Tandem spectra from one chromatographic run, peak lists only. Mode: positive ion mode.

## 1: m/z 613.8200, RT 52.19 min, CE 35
# m/z, RA
604.9346, 15
603.1660, 84
596.4040, 46
595.3083, 18
585.7005, 5
584.9273, 21
581.9008, 22
567.3816, 47
563.9500, 100
557.7419, 15
554.2911, 16
539.5891, 12
500.3904, 16
499.1447, 15
484.7983, 6
440.3588, 34
370.1899, 12
251.1790, 9

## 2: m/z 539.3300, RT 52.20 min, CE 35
# m/z, RA
521.3378, 100
503.2794, 12
485.2981, 16
467.5197, 4
455.3192, 19

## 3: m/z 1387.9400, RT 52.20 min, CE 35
# m/z, RA
1372.1405, 66
1370.8020, 90
1241.8018, 100
961.8463, 21
809.7162, 48
697.6830, 40
478.5274, 49

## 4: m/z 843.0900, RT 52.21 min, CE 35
# m/z, RA
825.6772, 10
821.3568, 100
814.6590, 10
677.4585, 23
613.3740, 23
588.2307, 8
578.4635, 7
510.2136, 40

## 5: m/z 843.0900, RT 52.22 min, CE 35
# m/z, RA
825.6535, 32
814.7044, 8
807.1915, 13
799.6441, 12
725.6129, 13
724.2093, 100
661.2897, 4
657.9879, 32
639.4995, 10
599.2230, 9
583.1601, 9
492.3055, 17
470.3988, 8
468.9500, 16
342.7998, 20
331.2607, 14
245.0302, 11

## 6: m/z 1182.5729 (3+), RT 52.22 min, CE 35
# m/z, RA
1999.7488, 7
1992.5037, 12
1991.4247, 8
1989.5753, 6
1984.8660, 5
1979.4226, 100
1971.3197, 5
1966.7714, 6
1957.4271, 15
1944.0099, 4
1914.2986, 9
1848.5618, 7
1843.3303, 20

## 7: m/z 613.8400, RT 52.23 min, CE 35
# m/z, RA
598.3499, 16
595.0904, 22
577.2482, 26
575.1285, 53
571.8595, 13
563.4587, 53
557.4758, 100
526.2785, 39
494.3471, 48
427.3354, 26
403.3136, 31
276.9691, 9
183.9042, 25

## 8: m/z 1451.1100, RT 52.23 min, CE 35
# m/z, RA
1432.9640, 46
1425.8777, 11
1418.6140, 100
1383.4205, 13
1318.0591, 6
1315.5885, 35
1274.7112, 5
1267.5437, 5
1264.7260, 12
931.4304, 4
759.3563, 4

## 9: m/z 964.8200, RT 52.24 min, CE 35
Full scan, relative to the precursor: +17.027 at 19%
# m/z, RA
953.3995, 30
948.3772, 100
946.2634, 7
944.6643, 7
940.1408, 25
937.4813, 11
930.5583, 8
897.9572, 7
851.6621, 7
739.8483, 19
721.6190, 5
716.4797, 4
616.7371, 5
579.9205, 9

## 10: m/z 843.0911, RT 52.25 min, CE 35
# m/z, RA
824.5627, 37
821.7127, 16
814.6262, 23
806.1838, 13
798.5380, 100
797.4210, 18
698.6437, 8
649.7557, 12
585.1400, 39
580.4940, 13
548.7964, 4
453.0431, 8

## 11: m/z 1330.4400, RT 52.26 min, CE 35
# m/z, RA
1318.1058, 39
1315.1440, 100
1312.9167, 10
1311.8691, 58
1281.6301, 20
1218.2561, 19
1190.6210, 29
1188.4980, 36
1129.0139, 5
950.3682, 15
847.2605, 13
846.5499, 18
779.0919, 10
740.7306, 11
668.5997, 5
388.3563, 8

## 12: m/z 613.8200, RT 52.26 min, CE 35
# m/z, RA
600.8018, 69
596.5023, 50
595.3065, 69
578.3043, 19
577.2162, 100
570.9979, 54
566.8206, 28
560.0809, 29
541.3719, 27
529.3567, 30
506.3239, 19
494.9721, 43
485.3204, 56
477.5438, 33
451.3956, 19
439.2734, 22
436.2447, 60
427.9053, 50
408.2288, 17
381.3120, 51
378.1119, 23
367.4348, 65

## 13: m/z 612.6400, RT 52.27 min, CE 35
# m/z, RA
604.3282, 80
598.6277, 22
595.7006, 22
594.7891, 100
576.1622, 57
555.4323, 46
539.1810, 63
538.1636, 29
510.1546, 11
490.3350, 6
480.2505, 13
397.3472, 8
387.3081, 10

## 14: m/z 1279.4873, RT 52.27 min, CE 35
# m/z, RA
1256.4413, 17
1231.9630, 18
1195.0028, 15
1147.3446, 81
1104.1897, 9
1054.2563, 7
975.6971, 27
939.2754, 47
888.4716, 28
783.4463, 4
720.6683, 18
452.5316, 100

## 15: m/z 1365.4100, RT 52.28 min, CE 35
# m/z, RA
1347.3524, 100
1340.9658, 41
1337.5305, 91
1320.7324, 47
1319.6766, 31
1266.8011, 9
1119.1449, 12
1091.1694, 61
1070.7720, 76
1063.7810, 10
1033.1530, 85
927.5581, 41
879.2977, 11
818.1884, 52
546.0316, 27
525.1812, 18
493.9976, 22
417.1119, 42

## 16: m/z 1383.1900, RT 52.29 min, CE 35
# m/z, RA
1365.2747, 56
1364.6470, 55
1360.6178, 43
1348.3250, 19
1347.5973, 100
1342.4502, 43
1341.3953, 13
1334.4104, 72
1291.0719, 83
1259.5939, 27
1210.6344, 39
1135.8850, 6
1114.7120, 11
1083.6313, 7
992.0548, 27
632.8710, 34

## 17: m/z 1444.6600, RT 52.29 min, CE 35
# m/z, RA
1425.5342, 39
1418.2450, 96
1416.5104, 31
1405.9744, 100
1186.2036, 58
523.4305, 27

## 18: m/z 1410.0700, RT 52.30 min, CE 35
# m/z, RA
1381.8766, 54
1287.7375, 82
1067.3750, 100
1044.0635, 62
590.9784, 51

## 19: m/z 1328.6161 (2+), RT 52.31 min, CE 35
# m/z, RA
1997.5546, 8
1987.1766, 5
1975.4445, 14
1973.3339, 3
1965.1552, 9
1959.0901, 13
1958.0896, 100
1947.0231, 3
1939.3175, 6
1933.3772, 4
1919.4275, 82
1912.2766, 7
1910.1403, 12
1891.0599, 6
1875.1296, 7
1870.0800, 11
1788.0046, 4

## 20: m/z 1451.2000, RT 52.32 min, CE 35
# m/z, RA
1421.2167, 16
1408.7263, 100
1385.6857, 51
1378.5304, 14
1351.9631, 35
1311.9695, 44
1184.0088, 21
1132.9786, 13
1047.3578, 49
1041.3757, 68
988.6431, 31
978.3373, 29
856.0691, 19
755.4060, 68
691.5231, 22
658.5417, 14
562.5379, 95

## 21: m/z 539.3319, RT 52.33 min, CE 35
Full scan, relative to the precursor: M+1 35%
# m/z, RA
521.4176, 100
503.3101, 17
485.3708, 18
467.3145, 3
455.3614, 21

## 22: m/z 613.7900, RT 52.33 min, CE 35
# m/z, RA
597.5761, 28
595.6116, 100
586.2274, 26
576.1635, 28
570.9713, 30
562.7208, 80
495.4006, 23
487.6812, 35
481.5752, 34
480.5035, 51
479.2808, 39
445.2228, 53
439.2225, 48
436.8692, 62
422.2085, 31
412.4746, 44
337.3171, 43
264.7503, 79

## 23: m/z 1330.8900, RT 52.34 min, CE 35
# m/z, RA
1315.9338, 13
1312.3574, 100
1309.8899, 25
1309.2729, 34
1300.0381, 29
1291.8925, 21
1287.1968, 36
1270.2202, 22
1196.3019, 17
1166.8948, 15
1165.9912, 7
1097.2216, 17
1018.5012, 33
881.4095, 7

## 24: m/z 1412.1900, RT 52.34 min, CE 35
# m/z, RA
1396.0347, 100
1348.4653, 45
1307.0801, 25
1234.7026, 42
1058.6102, 23
1023.4012, 30
923.8196, 10
881.3638, 30
803.3546, 20
708.6921, 16
452.1030, 32

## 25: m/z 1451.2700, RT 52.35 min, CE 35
# m/z, RA
1433.7108, 15
1432.4598, 17
1430.9800, 60
1422.5653, 100
1417.9172, 15
1406.5171, 35
1384.6786, 15
1348.6538, 10
1335.1614, 23
1243.8900, 6
1238.7192, 14
1204.5355, 85
1158.2710, 13
1156.5793, 6
1151.5995, 22
1134.0483, 19
1022.8105, 23
1006.3641, 16

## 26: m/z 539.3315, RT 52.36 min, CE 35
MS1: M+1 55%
# m/z, RA
521.3515, 100
503.3834, 12
485.4388, 18
455.3640, 24

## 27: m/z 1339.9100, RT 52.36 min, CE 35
# m/z, RA
1330.4792, 11
1322.0067, 39
1318.6079, 22
1306.9839, 100
1296.8429, 11
1287.1238, 27
1277.4462, 10
1262.7677, 10
1245.6562, 6
1182.5305, 11
1094.6130, 4
966.8911, 18
934.6688, 35
847.8250, 10
835.0328, 9
817.3605, 15
814.7288, 25
772.0588, 18
420.4290, 21

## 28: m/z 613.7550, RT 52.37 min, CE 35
# m/z, RA
605.1932, 39
604.5393, 74
595.5466, 100
594.0185, 34
577.6314, 69
570.0923, 32
569.0507, 37
546.2120, 61
544.8914, 78
543.6437, 80
537.7065, 38
521.1841, 36
516.5578, 38
494.0828, 35
488.3642, 59
486.1961, 43
484.3828, 71
478.4966, 42
439.4697, 81
404.1431, 65
392.2297, 31
346.9377, 34

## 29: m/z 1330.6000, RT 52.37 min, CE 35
# m/z, RA
1321.5620, 9
1291.6060, 40
1284.9105, 30
1261.1890, 26
1217.8661, 100
1180.1570, 8
1174.2362, 32
1037.1392, 19
979.2280, 34
937.1555, 29
769.0579, 58
664.1897, 10

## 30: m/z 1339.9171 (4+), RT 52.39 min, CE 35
# m/z, RA
1995.1256, 17
1993.1696, 17
1989.3739, 14
1987.9445, 5
1986.2991, 10
1985.2479, 9
1984.3352, 6
1981.2654, 24
1970.3474, 12
1967.6672, 85
1960.2345, 6
1958.7792, 29
1957.8381, 100
1956.4700, 38
1953.3385, 43
1943.0834, 6
1920.4615, 29
1893.0587, 14
1711.1899, 8
1678.0336, 5
1460.8547, 7
1448.5009, 6

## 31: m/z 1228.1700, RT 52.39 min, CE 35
# m/z, RA
1218.3115, 100
1210.7405, 90
1192.8652, 35
1109.5564, 18
1002.4324, 28
921.5837, 56
904.0176, 50
709.4282, 42
708.6089, 98

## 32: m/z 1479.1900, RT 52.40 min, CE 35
# m/z, RA
1462.2285, 33
1458.0020, 74
1444.8311, 47
1413.2111, 21
1359.5679, 30
1330.4032, 11
1326.3064, 92
1323.4718, 15
1285.4259, 30
1239.0586, 29
1238.1375, 11
1228.5311, 32
1201.6801, 29
1188.6782, 100
1170.9373, 6
1161.2405, 81
1094.7128, 47
898.9390, 49
742.3193, 36

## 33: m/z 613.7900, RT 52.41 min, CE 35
# m/z, RA
605.1863, 45
600.6121, 100
597.3293, 18
596.4381, 15
595.6185, 59
585.5132, 46
580.2239, 35
577.2213, 58
555.4190, 64
539.2386, 11
527.5197, 16
515.2554, 11
509.3710, 17
501.3452, 10
498.3232, 14
480.1890, 24
445.3621, 14
379.0927, 36
364.9399, 24

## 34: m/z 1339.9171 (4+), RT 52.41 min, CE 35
# m/z, RA
1997.9979, 5
1997.2118, 5
1991.8871, 3
1990.5021, 100
1987.9708, 8
1984.1212, 9
1973.4557, 95
1965.8381, 3
1939.2465, 14
1935.9825, 5
1934.9598, 18
1920.4965, 30
1913.7767, 7
1906.8392, 8
1819.1178, 4

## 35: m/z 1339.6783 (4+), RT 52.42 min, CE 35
# m/z, RA
1997.4319, 8
1995.4852, 100
1989.9865, 10
1985.6188, 16
1984.3568, 65
1973.4060, 24
1969.4117, 17
1960.1022, 10
1958.7648, 81
1953.1931, 20
1949.4064, 56
1938.7050, 36
1937.6653, 19
1917.3048, 14
1913.5431, 50
1910.7316, 47
1884.0819, 10
1845.3331, 44
1826.8856, 8
1824.9802, 8
1788.9237, 13
1308.2089, 11

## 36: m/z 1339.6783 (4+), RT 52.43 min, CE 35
# m/z, RA
1997.3402, 100
1992.7537, 8
1983.1102, 53
1976.7527, 10
1968.9257, 17
1967.2313, 4
1965.8440, 95
1956.4352, 46
1945.8103, 4
1940.4705, 21
1936.2737, 47
1926.2258, 5
1898.9337, 8
1294.5454, 5

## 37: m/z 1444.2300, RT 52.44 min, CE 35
# m/z, RA
1380.6777, 86
1290.8855, 100
1026.3721, 25
981.9744, 15
913.2592, 9
763.4525, 29

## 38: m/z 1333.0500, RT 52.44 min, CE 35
# m/z, RA
1316.0555, 17
1302.7817, 76
1300.8462, 100
1287.6750, 18
1264.9741, 76
1204.9384, 28
1203.9983, 56
1151.5228, 12
1094.7197, 36
1090.3821, 59
1020.6499, 40
994.7234, 20
993.9517, 16
924.4854, 17
838.3181, 25
797.6867, 13
788.9841, 14
786.6392, 23
736.5992, 32
619.6602, 11
608.1085, 11
468.6798, 19

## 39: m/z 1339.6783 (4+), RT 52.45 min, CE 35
# m/z, RA
1997.5934, 9
1993.6379, 5
1990.4767, 53
1989.8685, 14
1982.3464, 15
1980.0443, 15
1975.7482, 14
1970.4426, 5
1965.1241, 14
1963.1033, 22
1955.5763, 10
1937.1749, 100
1922.5724, 6
1913.0286, 43
1898.2069, 6
1885.9558, 9
1858.4642, 6
1785.1481, 8
1639.7362, 5
1520.7987, 5
1323.1940, 6
1270.6511, 5

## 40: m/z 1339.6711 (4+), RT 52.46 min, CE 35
# m/z, RA
1988.9452, 5
1986.4750, 100
1982.3132, 30
1981.4757, 20
1978.3624, 60
1965.6775, 10
1964.3187, 29
1963.1838, 6
1962.3226, 14
1954.4586, 12
1948.0658, 55
1946.6371, 7
1939.8666, 41
1902.4421, 7
1899.5339, 6
1719.3413, 4
1701.7909, 7
1669.2128, 7
1505.8470, 4
1478.1394, 5
1306.7714, 8
1211.4883, 4

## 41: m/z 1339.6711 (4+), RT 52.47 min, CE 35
# m/z, RA
1996.2008, 16
1990.9197, 10
1988.8865, 5
1985.3156, 17
1983.2594, 17
1974.9806, 16
1971.9749, 100
1959.3079, 4
1945.5785, 8
1940.3983, 5
1933.1122, 3
1883.1741, 4
1832.2483, 10
1781.0087, 18

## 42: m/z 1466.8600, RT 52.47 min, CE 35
# m/z, RA
1413.0598, 100
1361.7659, 31
1335.7722, 84
1322.5820, 15
1243.8882, 81
1110.7866, 21
931.6309, 42
800.7727, 59
777.1256, 65

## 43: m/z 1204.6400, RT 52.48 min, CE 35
# m/z, RA
1186.9509, 6
1176.3279, 9
1160.4410, 8
1132.8445, 52
1014.5984, 100
811.8044, 25

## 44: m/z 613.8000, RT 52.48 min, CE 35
# m/z, RA
604.6502, 14
596.1891, 38
595.1061, 19
576.8688, 26
567.0583, 28
554.1887, 41
524.4484, 62
516.8970, 14
490.0223, 44
487.1919, 39
484.3559, 26
477.3787, 54
437.7224, 100
426.6577, 18
422.2590, 50
417.1255, 30
401.2789, 50
397.3203, 25
367.2955, 30
288.0643, 55
255.2087, 20
252.9112, 25

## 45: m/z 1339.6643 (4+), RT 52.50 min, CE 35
# m/z, RA
1999.9998, 15
1998.9719, 27
1996.8073, 34
1990.9125, 41
1985.7375, 87
1983.9587, 46
1982.8634, 39
1981.8031, 13
1978.0857, 17
1975.1140, 14
1968.1552, 16
1960.0167, 27
1942.6259, 79
1935.3123, 46
1923.2454, 21
1916.9247, 42
1901.0471, 18
1884.8762, 17
1711.3303, 100
1689.2469, 15
1494.5717, 13
1458.9703, 23

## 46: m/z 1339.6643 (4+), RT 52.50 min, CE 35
# m/z, RA
1990.9381, 13
1986.7987, 100
1980.9240, 5
1980.2244, 81
1966.3956, 17
1963.0823, 30
1962.3890, 62
1934.3295, 17
1927.1742, 8
1920.7396, 5
1919.7302, 17
1918.0797, 14
1884.7853, 17
1883.8456, 4
1879.3455, 30
1851.7147, 59
1753.0260, 6
1558.2249, 5
1494.2096, 6
1459.8553, 5
1303.0325, 4
1292.8376, 4

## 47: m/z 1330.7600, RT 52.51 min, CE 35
# m/z, RA
1312.3768, 40
1262.9009, 17
1255.1543, 62
1254.4515, 20
1234.2524, 69
1154.7845, 100
599.6315, 25
557.1829, 38

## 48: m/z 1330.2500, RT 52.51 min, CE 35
# m/z, RA
1313.6306, 100
1311.6694, 75
1216.6898, 48
934.8328, 22
822.5454, 23
700.0528, 19

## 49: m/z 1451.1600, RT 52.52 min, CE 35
# m/z, RA
1436.7841, 33
1430.2104, 100
1382.1649, 38
1339.6542, 7
1333.6357, 85
1263.5065, 7
1257.1262, 8
1178.1311, 12
1047.1157, 18
1003.2797, 17
846.3872, 33
838.4941, 10

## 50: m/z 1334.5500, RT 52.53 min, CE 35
# m/z, RA
1319.3142, 61
1317.6030, 100
1315.9904, 64
1300.9855, 91
1290.4802, 19
1268.1505, 8
1204.8575, 13
1141.4211, 53
1139.3917, 30
1136.5806, 10
1046.6812, 8
1039.4713, 19
948.6766, 18
938.6608, 38
877.9222, 13
825.3384, 19
784.7050, 27
743.2642, 16
580.0803, 11
516.5663, 12
476.7893, 14

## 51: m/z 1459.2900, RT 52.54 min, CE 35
# m/z, RA
1455.3411, 11
1436.5388, 59
1433.1737, 14
1414.8405, 39
1353.0355, 67
1322.6697, 67
1273.0532, 100
1251.6486, 34
972.4335, 27
953.4899, 78
934.6870, 40
484.5689, 29

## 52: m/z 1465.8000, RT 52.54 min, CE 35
# m/z, RA
1237.0223, 48
1006.6090, 63
835.2484, 100
718.1246, 39

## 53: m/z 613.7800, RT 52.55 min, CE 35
# m/z, RA
607.4228, 5
604.9553, 17
597.6973, 23
594.3377, 100
583.2442, 24
576.1780, 67
574.9579, 8
483.5833, 14
440.2995, 17
417.1064, 9
246.2266, 8
240.2825, 13
234.0024, 17

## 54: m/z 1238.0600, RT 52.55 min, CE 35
# m/z, RA
1210.1331, 95
1167.7170, 66
1150.4817, 44
1124.9728, 90
1089.8112, 23
1064.4766, 38
996.7285, 100
995.5735, 70
414.4950, 19

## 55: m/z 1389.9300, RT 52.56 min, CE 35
# m/z, RA
1371.5262, 15
1369.6244, 100
1365.4218, 31
1361.9893, 53
1353.4160, 35
1329.9056, 31
1327.4717, 74
1324.2646, 25
1310.1543, 80
1308.1384, 43
1302.0640, 17
1228.3901, 19
1217.7698, 46
1086.8196, 29
1036.8762, 9
1017.5437, 20
868.6776, 25

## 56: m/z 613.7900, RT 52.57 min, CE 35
# m/z, RA
601.5001, 44
596.1935, 46
595.3508, 100
586.5361, 12
581.3329, 13
570.0988, 23
567.9066, 10
567.0552, 7
559.0508, 12
558.4398, 10
545.7257, 18
529.6365, 21
522.3209, 23
520.4264, 40
464.1503, 5
440.7828, 6
431.1497, 11
417.2927, 33
397.4588, 7
387.4720, 7
383.2331, 17
352.2249, 10

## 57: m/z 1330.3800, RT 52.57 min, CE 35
# m/z, RA
944.7357, 100
697.2964, 88

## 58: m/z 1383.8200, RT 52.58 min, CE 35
# m/z, RA
1366.7373, 30
1365.8276, 26
1355.9158, 70
1320.1359, 100
1269.7906, 48
1264.9448, 32
1234.0522, 14
1230.3739, 37
1226.2197, 49
970.7260, 29
382.3113, 63

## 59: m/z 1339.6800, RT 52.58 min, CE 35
# m/z, RA
1325.0509, 39
1321.1792, 26
1315.7269, 52
1255.3083, 90
1252.3708, 38
1242.5881, 25
1240.2617, 100
1215.7880, 49
1212.5480, 18
1186.0217, 16
1184.5155, 16
1164.8916, 40
1079.6831, 11
552.4764, 8
534.5521, 15
377.2967, 7

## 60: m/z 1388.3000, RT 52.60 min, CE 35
# m/z, RA
1359.6663, 14
1350.0265, 100
1338.7258, 13
1280.8792, 76
1163.1520, 17
998.5646, 86
934.5363, 6
774.6400, 9
625.5476, 50
579.2563, 10

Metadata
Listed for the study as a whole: food metagenome, blank sample
MS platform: LTQ-FT (Thermo Fisher Scientific)
Sample: food: Bread; organism: food metagenome
Data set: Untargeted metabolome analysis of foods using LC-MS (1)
